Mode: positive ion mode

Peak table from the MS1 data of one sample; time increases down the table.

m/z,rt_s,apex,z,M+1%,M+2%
330.335,367,1.9e4,1,20,-
446.269,367,2.8e3,-,-,-
573.172,367,4.4e3,1,35,-
231.618,367,3.7e3,-,-,-
462.229,367,3.0e3,-,-,-
235.169,367,1.0e4,-,-,-
386.325,367,5.1e3,1,26,-
446.262,367,3.4e3,-,-,-
82.015,367,2.8e3,-,-,-
448.341,368,1.3e4,1,23,-
530.321,368,4.3e3,-,-,-
231.907,368,3.8e3,-,-,-
273.646,368,6.5e3,2,23,-
528.306,368,5.8e3,1,28,-
365.134,369,6.9e3,1,23,-
449.198,369,3.9e3,1,20,-
217.107,369,3.1e3,-,-,-
246.623,369,9.3e3,2,22,-
476.274,369,9.0e3,1,24,-
492.243,369,6.7e3,1,21,-
332.334,369,6.4e3,1,28,-
365.139,369,8.1e3,-,-,-
165.991,369,3.5e3,-,-,-
546.356,369,2.8e3,-,-,-
570.354,370,9.5e3,1,31,-
217.104,370,2.9e3,-,-,-
279.233,370,1.4e4,-,-,-
281.247,370,2.9e3,-,-,-
309.625,370,1.4e4,2,30,-
184.074,370,1.3e4,-,-,-
268.301,370,9.4e3,-,-,-
597.281,370,8.8e3,1,30,-
534.296,370,6.5e3,1,22,10
240.099,370,6.1e3,-,-,-
515.312,370,5.6e3,2,50,-
603.297,370,5.1e3,-,-,-
301.635,370,4.9e3,2,40,-
61.008,370,4.8e3,-,-,-
564.316,370,4.5e3,1,39,24
336.219,370,4.3e3,-,-,-
286.310,371,1.8e4,1,18,-
276.654,371,6.4e3,-,-,-
268.656,371,5.5e3,-,-,-
459.245,371,3.4e3,-,-,-
272.936,371,6.2e3,-,-,-
82.015,372,2.8e3,-,-,-
301.076,372,3.2e3,-,-,-
337.275,372,3.3e3,1,27,-
81.521,373,1.6e4,-,-,-
126.989,373,3.4e3,-,-,-
217.107,373,3.1e3,-,-,-
239.966,373,7.8e3,-,-,-
282.903,373,3.5e3,-,-,-
259.631,373,3.1e3,-,-,-
184.986,374,4.0e3,-,-,-
125.086,374,2.8e3,-,-,-
231.910,374,4.5e3,-,-,-
184.003,374,8.1e3,-,-,-
303.231,374,3.9e3,1,21,-
504.308,375,1.1e4,1,26,-
239.969,375,7.8e3,-,-,-
414.336,375,3.1e3,1,32,-
133.064,375,2.9e3,-,-,-
149.081,375,2.8e3,-,-,-
332.331,375,1.8e4,1,23,-
796.539,375,9.5e3,1,41,-
356.353,375,4.4e3,-,-,-
292.656,376,8.2e3,2,34,-
757.467,376,8.0e3,1,34,-
462.298,376,1.9e4,-,-,-
297.261,376,4.7e3,-,-,-
331.179,376,3.4e3,-,-,-
253.235,376,3.2e3,-,-,-
316.232,376,4.5e3,-,-,-
265.600,376,4.1e3,-,-,-
538.245,377,1.8e4,-,-,-
336.309,377,1.5e4,1,18,-
151.096,377,1.3e4,1,12,-
568.337,377,1.2e4,1,26,-
329.209,377,1.1e4,1,17,-
555.235,377,7.3e3,1,19,-
375.204,377,5.5e3,-,-,-
560.224,377,5.3e3,-,-,-
622.199,377,4.1e3,-,-,-
256.132,377,4.0e3,-,-,-
611.253,377,3.8e3,1,31,-
274.602,377,3.8e3,-,-,-
380.337,377,3.7e3,-,-,-
530.322,377,3.6e3,1,27,-
561.146,377,3.5e3,-,-,-
165.106,377,3.4e3,-,-,-
352.306,377,3.1e3,-,-,-
691.462,377,3.0e3,-,-,-
133.086,377,2.9e3,-,-,-
454.679,377,2.0e4,-,-,-
490.222,377,1.3e4,1,22,-
945.520,377,1.1e4,1,44,-
282.281,377,9.9e3,-,-,-
510.216,377,6.8e3,1,31,34
288.600,377,5.8e3,-,-,-
492.743,377,5.4e3,-,-,-
265.596,377,4.9e3,-,-,-
539.255,377,4.8e3,1,24,-
256.128,377,3.9e3,-,-,-
484.252,377,3.6e3,2,63,-
467.209,377,3.2e3,-,-,-
258.130,377,3.1e3,-,-,-
454.792,377,3.1e3,-,-,-
393.238,377,2.8e3,-,-,-
477.275,377,2.3e4,-,-,-
713.443,377,2.0e4,1,30,8
433.232,377,8.7e3,1,22,-
259.147,377,6.6e3,-,-,-
472.214,377,6.6e3,-,-,-
907.572,377,4.2e3,1,47,-
465.280,377,2.9e3,2,57,-
647.435,378,5.2e3,-,-,-
739.903,378,3.3e3,2,75,-
513.262,378,1.5e4,2,42,-
486.298,378,1.2e4,2,70,-
505.274,378,5.4e3,2,59,-
472.768,378,4.2e3,-,-,-
685.390,378,3.8e3,1,38,-
474.751,378,3.3e3,-,-,-
752.944,378,5.4e3,1,33,-
390.337,378,4.3e3,1,29,-
993.121,378,4.2e3,-,-,-
971.586,378,4.1e3,1,62,-
463.763,378,3.4e3,2,42,-
177.957,379,9.4e3,-,-,-
582.299,379,6.9e3,-,-,-
482.738,379,6.1e3,2,50,-
302.136,379,5.7e3,-,-,-
310.627,379,4.3e3,2,37,-
298.144,379,3.1e3,-,-,-
792.428,379,3.0e3,2,74,-
507.822,379,2.4e4,2,40,-
518.732,379,2.2e4,-,-,-
765.978,379,2.1e4,2,98,-
564.314,379,2.0e4,1,29,-
184.074,379,1.9e4,-,-,-
280.174,379,1.8e4,-,-,-
524.298,379,1.6e4,2,33,-
498.091,379,1.5e4,-,-,-
356.528,379,1.4e4,3,55,-
289.177,379,1.2e4,2,44,-
797.475,379,1.1e4,2,79,-
754.988,379,1.0e4,2,91,-
267.943,379,9.7e3,-,-,-
269.647,379,9.6e3,-,-,-
805.464,379,8.1e3,2,86,-
502.008,379,7.9e3,-,-,-
997.675,379,7.3e3,1,45,-
595.259,379,6.9e3,1,27,-
258.643,379,6.8e3,-,-,-
565.783,379,6.7e3,1,19,-
515.545,379,6.6e3,-,-,-
525.300,379,6.5e3,2,38,-
534.790,379,6.3e3,1,36,-
297.147,379,6.2e3,-,-,-
522.798,379,6.1e3,-,-,-
557.289,379,6.0e3,-,-,-
788.983,379,5.7e3,2,99,-
342.337,379,5.4e3,1,22,-
517.312,379,5.1e3,2,38,-
641.364,379,5.0e3,1,36,-
664.244,379,4.0e3,-,-,-
485.779,379,3.7e3,-,-,-
326.111,379,3.6e3,2,46,-
302.634,379,3.0e3,-,-,-
557.797,379,1.0e4,2,42,-
269.643,379,9.3e3,-,-,-
602.273,379,7.3e3,-,-,-
527.300,379,6.4e3,-,-,-
374.188,379,6.3e3,2,32,-
620.690,379,4.6e3,-,-,-
351.201,379,4.3e3,3,70,-
543.274,379,4.2e3,2,60,-
665.257,379,4.2e3,1,37,-
564.776,379,3.4e3,-,-,-
796.972,379,3.2e3,-,-,-
336.221,379,3.2e3,-,-,-
502.288,380,1.8e4,-,-,-
301.635,380,1.5e4,-,-,-
318.616,380,7.7e3,2,35,-
603.410,380,7.6e3,-,-,-
277.665,380,5.4e3,1,26,-
450.360,380,4.8e3,1,29,-
148.532,380,2.8e3,-,-,-
475.216,380,1.2e4,-,-,-
318.118,380,6.8e3,-,-,-
586.304,380,6.5e3,1,31,-
570.264,380,3.6e3,-,-,-
603.297,380,2.1e4,1,21,-
619.263,380,4.0e3,1,39,-
319.608,380,3.1e3,-,-,-
775.984,380,2.9e3,2,87,-
521.789,380,2.9e3,-,-,-
528.321,381,1.5e4,2,47,-
559.382,381,1.2e4,-,-,-
576.655,381,1.0e4,-,-,-
618.246,381,5.9e3,-,-,-
307.263,381,5.1e3,-,-,-
240.102,381,3.7e3,-,-,-
522.589,381,4.4e3,-,-,-
299.170,381,3.4e3,-,-,-
606.307,381,9.2e3,1,26,-
560.406,381,4.8e3,1,31,-
604.435,381,3.0e3,-,-,-
532.620,381,1.1e4,-,-,-
337.272,381,8.8e3,1,24,-
553.312,381,7.5e3,1,25,-
547.234,381,5.9e3,1,22,-
531.266,381,5.6e3,1,20,-
322.632,381,5.3e3,-,-,-
272.666,381,3.8e3,-,-,-
165.988,381,3.6e3,-,-,-
399.250,382,1.7e4,-,-,-
509.288,382,8.0e3,1,24,-
488.583,382,5.9e3,-,-,-
437.198,382,4.4e3,-,-,-
516.384,382,6.6e3,1,26,-
472.358,383,1.0e4,-,-,-
465.260,383,5.5e3,1,23,-
315.180,383,4.5e3,-,-,-
84.960,383,1.9e4,-,-,-
143.997,383,1.6e4,-,-,-
118.065,383,1.3e4,-,-,-
255.945,383,1.0e4,-,-,-
428.331,383,9.5e3,1,23,-
239.969,383,7.0e3,1,20,-
151.036,383,3.5e3,-,-,-
227.127,383,3.0e3,-,-,-
282.903,383,2.9e3,-,-,-
317.209,383,1.5e4,1,18,-
167.012,383,1.0e4,-,-,-
271.154,383,8.1e3,1,21,-
184.004,383,7.0e3,-,-,-
272.933,383,5.5e3,-,-,-
356.279,383,5.1e3,-,-,-
232.927,383,5.0e3,-,-,-
405.471,383,4.5e3,-,-,-
225.911,383,3.3e3,-,-,-
377.209,383,3.3e3,-,-,-
160.988,383,3.1e3,-,-,-
277.216,383,2.9e3,-,-,-
435.307,384,5.2e3,2,58,-
185.115,384,3.3e3,-,-,-
217.104,384,3.0e3,-,-,-
327.252,384,4.6e3,1,19,-
198.940,384,4.5e3,-,-,-
231.910,384,3.4e3,-,-,-
217.107,384,2.9e3,-,-,-
303.231,384,3.7e3,-,-,-
430.276,385,4.7e3,1,23,-
408.294,385,9.8e3,1,27,-
134.118,385,5.3e3,-,-,-
422.323,385,1.4e4,1,24,-
165.991,385,3.7e3,-,-,-
258.130,386,3.0e3,-,-,-
316.230,386,5.7e3,-,-,-
571.183,386,2.8e3,1,36,-
279.096,386,8.3e3,1,21,-
586.239,386,7.2e3,-,-,-
782.564,386,6.7e3,1,41,-
587.160,386,4.8e3,1,30,-
648.213,386,4.1e3,1,45,-
310.610,386,3.3e3,-,-,-
293.618,386,3.1e3,2,47,-
529.239,386,3.1e3,2,55,-
536.228,386,1.8e4,1,26,37
301.609,386,1.2e4,2,26,-
268.636,386,8.7e3,-,-,-
581.252,386,8.1e3,1,21,-
510.268,386,7.9e3,2,72,-
725.555,386,7.6e3,1,38,16
564.261,386,6.5e3,1,49,-
287.610,386,4.5e3,2,27,-
252.646,386,4.3e3,-,-,-
527.243,386,4.3e3,2,50,-
548.278,386,4.0e3,1,37,-
261.630,386,3.3e3,-,-,-
579.223,386,2.9e3,-,-,-
603.234,386,2.9e3,-,-,-
366.173,386,2.8e3,-,-,-
498.230,387,2.1e4,-,-,-
308.294,387,1.9e4,1,20,-
959.605,387,1.7e4,1,45,-
457.205,387,1.6e4,-,-,-
518.759,387,1.2e4,1,13,-
481.930,387,1.1e4,-,-,-
757.905,387,8.2e3,2,72,-
981.582,387,7.1e3,1,54,-
502.518,387,7.1e3,-,-,-
491.796,387,6.0e3,2,53,-
269.616,387,3.0e3,-,-,-
500.789,387,2.9e3,-,-,-
265.253,387,2.9e3,-,-,-
954.511,387,2.8e3,-,-,-
251.642,387,2.0e4,2,38,-
629.314,387,1.7e4,1,21,-
539.277,387,7.0e3,2,59,-
419.254,387,5.4e3,-,-,-
778.926,387,4.5e3,2,85,-
516.235,387,3.3e3,1,32,-
512.316,387,8.3e3,2,59,-
422.302,387,5.6e3,-,-,-
531.292,387,4.2e3,2,48,-
475.418,387,4.1e3,-,-,-
323.134,388,4.0e3,-,-,-
547.345,388,3.5e3,-,-,-
489.763,388,3.2e3,2,60,-
977.526,388,2.8e3,1,55,-
497.250,388,1.6e4,2,43,-
528.363,388,1.5e4,1,20,-
917.597,388,1.1e4,1,41,-
486.265,388,7.9e3,-,-,-
470.288,388,7.8e3,2,66,-
939.566,388,5.2e3,1,66,33
715.897,388,4.7e3,2,85,-
314.643,388,4.5e3,-,-,-
435.222,388,4.4e3,-,-,-
912.498,388,3.0e3,-,-,-
184.073,388,7.6e3,-,-,-
177.958,388,6.0e3,-,-,-
273.667,388,4.7e3,2,22,-
533.843,388,3.1e3,-,-,-
537.222,388,2.7e3,-,-,-
802.000,388,2.7e3,2,82,-
420.288,389,2.2e4,1,17,-
272.666,389,2.0e4,2,39,-
491.310,389,1.5e4,2,54,-
322.631,389,1.2e4,-,-,-
364.262,389,1.2e4,1,16,-
289.658,389,9.0e3,2,35,-
623.297,389,8.2e3,-,-,-
736.916,389,7.6e3,2,79,-
518.773,389,7.0e3,-,-,-
507.283,389,5.2e3,-,-,-
590.329,389,4.9e3,1,37,22
477.780,389,4.4e3,-,-,-
509.284,389,3.8e3,-,-,-
290.639,389,3.2e3,-,-,-
271.650,389,2.8e3,-,-,-
552.321,389,2.8e3,2,67,-
284.296,389,2.0e4,1,17,-
417.236,389,1.8e4,1,18,-
439.939,389,1.3e4,-,-,-
875.585,389,1.2e4,1,36,12
717.945,389,1.2e4,2,71,-
239.636,389,1.0e4,-,-,-
508.285,389,7.1e3,2,39,-
510.284,389,6.6e3,2,55,-
897.555,389,5.3e3,1,53,-
395.256,389,5.1e3,1,20,-
449.784,389,5.1e3,-,-,-
870.489,389,4.7e3,1,45,-
694.889,389,4.4e3,2,67,-
282.652,389,4.3e3,-,-,-
460.500,389,4.1e3,-,-,-
728.932,389,3.7e3,2,81,-
770.959,389,3.6e3,2,84,-
331.619,389,2.9e3,-,-,-
528.252,389,2.9e3,-,-,-
479.801,389,2.8e3,-,-,-
260.658,389,1.4e4,2,26,-
494.218,389,1.0e4,1,38,42
476.747,389,8.5e3,-,-,-
247.630,389,7.7e3,2,25,-
251.152,389,7.1e3,-,-,-
230.638,389,6.4e3,2,43,-
468.256,389,5.1e3,2,57,-
240.622,389,3.3e3,-,-,-
268.127,389,3.0e3,-,-,-
415.194,389,2.7e3,-,-,-
474.229,390,1.6e4,-,-,-
506.276,390,1.2e4,-,-,-
539.241,390,9.0e3,1,21,-
372.346,390,7.2e3,1,25,-
451.212,390,5.4e3,-,-,-
644.263,390,4.5e3,-,-,-
645.274,390,2.8e3,1,47,-
257.601,390,9.4e3,2,29,-
544.232,390,5.2e3,-,-,-
530.322,390,8.9e3,1,30,-
321.212,391,1.2e4,-,-,-
101.951,391,8.4e3,-,-,-
231.910,391,6.6e3,-,-,-
280.099,391,5.6e3,-,-,-
448.339,391,7.4e3,-,-,-
564.300,391,2.9e3,-,-,-
594.351,391,1.3e4,1,31,-
548.370,391,4.8e3,1,27,-
637.265,391,4.3e3,1,30,-
305.662,392,4.9e3,2,33,-
400.304,392,4.2e3,1,25,-
621.293,392,3.8e3,1,34,-
225.911,392,3.1e3,-,-,-
363.320,392,3.5e3,-,-,-
278.604,392,3.0e3,-,-,-
